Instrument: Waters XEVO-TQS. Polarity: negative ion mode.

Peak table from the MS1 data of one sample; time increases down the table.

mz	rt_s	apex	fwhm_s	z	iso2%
471.042	294	1.1e7	16	-	-
799.087	294	1.1e7	11	-	-
714.022	294	1.1e7	11	-	-
388.720	294	1.1e7	16	-	-
389.169	294	1.1e7	16	-	-
717.286	294	1.1e7	11	-	-
635.292	294	1.0e7	11	-	-
471.170	294	9.8e6	16	-	-
717.350	294	8.6e6	13	-	-
553.360	294	8.3e6	11	-	-
471.234	294	8.0e6	13	-	-
799.151	294	7.5e6	16	-	-
389.297	294	6.8e6	18	-	-
306.460	294	6.7e6	13	-	-
717.414	294	5.8e6	11	-	-
306.716	294	4.9e6	16	-	-
306.908	294	4.8e6	16	-	-
223.493	294	4.8e6	16	-	-
717.670	294	4.6e6	11	-	-
223.877	294	4.6e6	18	-	-
635.420	294	4.6e6	18	-	-
223.749	294	4.5e6	24	-	-
224.133	294	4.2e6	24	-	-
307.036	294	4.0e6	21	-	-
223.429	296	8.8e6	21	-	-
142.250	296	8.5e6	18	-	-
837.811	296	6.6e6	11	-	-
837.939	296	3.6e6	13	-	-
838.067	296	3.4e6	16	-	-
223.941	296	2.8e6	13	-	-
738.985	299	1.2e7	16	-	-
820.273	299	1.1e7	16	-	-
141.930	299	1.1e7	21	-	-
821.105	299	7.8e6	21	-	-
508.744	299	5.0e6	21	-	-
142.826	299	3.4e6	21	-	-
820.913	302	1.2e7	11	-	-
820.849	302	1.2e7	18	-	-
820.465	302	1.1e7	13	-	-
738.857	302	1.1e7	13	-	-
820.337	302	1.1e7	11	-	-
820.401	302	1.1e7	11	-	-
820.977	302	1.1e7	13	-	-
738.793	302	1.1e7	16	-	-
738.409	302	1.1e7	11	-	-
739.049	302	1.0e7	13	-	-
656.415	302	1.0e7	13	-	-
820.593	302	1.0e7	16	-	-
821.041	302	1.0e7	8	-	-
738.921	302	9.8e6	16	-	-
738.729	302	9.7e6	16	-	-
738.665	302	9.6e6	13	-	-
656.927	302	9.5e6	11	-	-
738.281	302	9.3e6	13	-	-
738.473	302	9.1e6	11	-	-
656.671	302	8.7e6	13	-	-
738.345	302	8.5e6	16	-	-
574.675	302	8.3e6	16	-	-
738.601	302	8.3e6	16	-	-
656.799	302	8.2e6	16	-	-
656.607	302	8.0e6	18	-	-
656.863	302	7.8e6	18	-	-
656.479	302	7.6e6	18	-	-
739.113	302	7.5e6	18	-	-
738.537	302	7.4e6	13	-	-
656.991	302	7.4e6	16	-	-
820.209	302	7.4e6	16	-	-
656.543	302	7.4e6	11	-	-
574.611	302	7.1e6	21	-	-
656.351	302	6.8e6	18	-	-
738.217	302	6.6e6	13	-	-
821.169	302	6.4e6	13	-	-
656.287	302	6.3e6	18	-	-
574.867	302	6.0e6	11	-	-
657.055	302	6.0e6	24	-	-
738.153	302	5.8e6	18	-	-
657.119	302	5.7e6	21	-	-
821.233	302	5.4e6	26	-	-
426.553	302	5.3e6	13	-	-
508.873	302	5.3e6	11	-	-
574.931	302	5.2e6	24	-	-
574.483	302	5.1e6	21	-	-
344.934	302	4.8e6	11	-	-
344.678	302	4.8e6	13	-	-
739.241	302	4.7e6	24	-	-
493.062	302	4.7e6	8	-	-
492.806	302	4.6e6	18	-	-
739.369	302	4.3e6	13	-	-
821.297	302	4.2e6	24	-	-
427.129	302	4.2e6	13	-	-
427.065	302	4.2e6	11	-	-
426.425	302	4.2e6	16	-	-
575.059	302	4.1e6	26	-	-
410.741	302	4.0e6	18	-	-
344.998	302	3.9e6	18	-	-
426.681	302	3.8e6	13	-	-
344.742	302	3.7e6	16	-	-
508.808	302	3.6e6	13	-	-
656.735	304	6.0e6	18	-	-
492.870	304	3.6e6	11	-	-
345.254	304	3.3e6	16	-	-
345.062	304	3.2e6	18	-	-
509.129	304	3.2e6	16	-	-
492.422	304	2.9e6	11	-	-
410.677	307	3.5e6	18	-	-
381.039	307	2.4e6	16	-	-
220.932	312	5.6e6	18	-	-
216.642	312	5.5e6	66	-	-
220.868	312	5.0e6	8	-	-
119.201	312	4.6e6	8	-	-
119.137	312	4.5e6	11	-	-
283.030	312	3.6e6	69	-	-
118.945	312	3.2e6	13	-	-
119.009	312	2.9e6	16	-	-
118.753	312	2.6e6	13	-	-
178.806	315	1.1e7	34	-	-
178.934	315	9.0e6	37	-	-
178.742	315	8.7e6	21	-	-
178.998	315	8.6e6	53	-	-
178.870	315	8.0e6	40	-	-
179.126	315	7.5e6	53	-	-
178.614	315	7.4e6	32	-	-
217.219	315	5.5e6	84	-	-
178.550	315	4.7e6	21	-	-
150.765	315	3.1e6	34	-	-
151.277	315	2.6e6	34	-	-
450.237	315	2.4e6	103	-	-
298.906	315	2.1e6	13	-	-
89.046	315	1.5e6	42	-	-
180.919	315	1.4e6	21	-	-
173.749	315	1.3e6	11	-	-
264.913	315	1.1e6	16	-	-
179.062	317	8.6e6	66	-	-
179.318	317	6.5e6	34	-	-
216.578	317	4.9e6	82	-	-
147.051	317	4.2e6	16	-	-
178.486	317	2.7e6	37	-	-
151.149	317	2.5e6	58	-	-
150.893	317	2.4e6	32	-	-
450.558	317	2.3e6	21	-	-
246.796	317	2.2e6	18	-	-
151.341	317	1.7e6	18	-	-
298.650	317	1.6e6	26	-	-
201.214	317	1.4e6	24	-	-
178.422	317	1.0e6	24	-	-
179.190	320	8.4e6	29	-	-
179.254	320	6.6e6	26	-	-
216.771	320	6.1e6	97	-	-
150.829	320	3.2e6	47	-	-
179.447	320	3.0e6	24	-	-
450.109	320	3.0e6	21	-	-
151.085	320	2.9e6	40	-	-
298.970	320	2.8e6	26	-	-
180.023	320	2.7e6	13	-	-
150.637	320	2.6e6	29	-	-
179.895	320	2.6e6	24	-	-
150.957	320	2.4e6	16	-	-
115.296	320	2.1e6	21	-	-
179.703	320	1.6e6	16	-	-
89.110	320	1.2e6	29	-	-
298.522	320	1.2e6	18	-	-
178.678	323	6.8e6	34	-	-
150.701	323	3.1e6	18	-	-
151.021	323	2.7e6	40	-	-
151.213	323	2.4e6	37	-	-
179.959	323	1.9e6	34	-	-
180.151	323	1.9e6	16	-	-
88.918	323	1.8e6	26	-	-
180.087	323	1.3e6	29	-	-
88.662	323	1.2e6	18	-	-
216.899	325	7.8e6	92	-	-
217.027	325	7.2e6	82	-	-
179.382	325	4.2e6	32	-	-
216.450	325	3.8e6	47	-	-
283.158	325	3.4e6	37	-	-
283.222	325	3.4e6	34	-	-
282.710	325	2.7e6	24	-	-
283.478	325	2.6e6	37	-	-
217.411	325	2.2e6	40	-	-
123.811	325	2.0e6	21	-	-
123.875	325	2.0e6	76	-	-
451.262	325	1.4e6	26	-	-
89.238	325	1.2e6	37	-	-
252.749	325	1.1e6	40	-	-
217.283	328	5.1e6	69	-	-
282.774	328	4.1e6	26	-	-
283.286	328	3.7e6	66	-	-
283.542	328	3.3e6	34	-	-
115.232	328	3.0e6	26	-	-
150.573	328	1.8e6	61	-	-
253.261	328	1.5e6	29	-	-
172.596	328	1.3e6	34	-	-
256.334	328	9.9e5	13	-	-
217.091	331	8.0e6	55	-	-
120.866	331	5.6e6	24	-	-
120.674	331	4.5e6	26	-	-
282.966	331	4.1e6	82	-	-
217.347	331	3.5e6	32	-	-
478.083	331	2.8e6	11	-	-
283.414	331	2.5e6	61	-	-
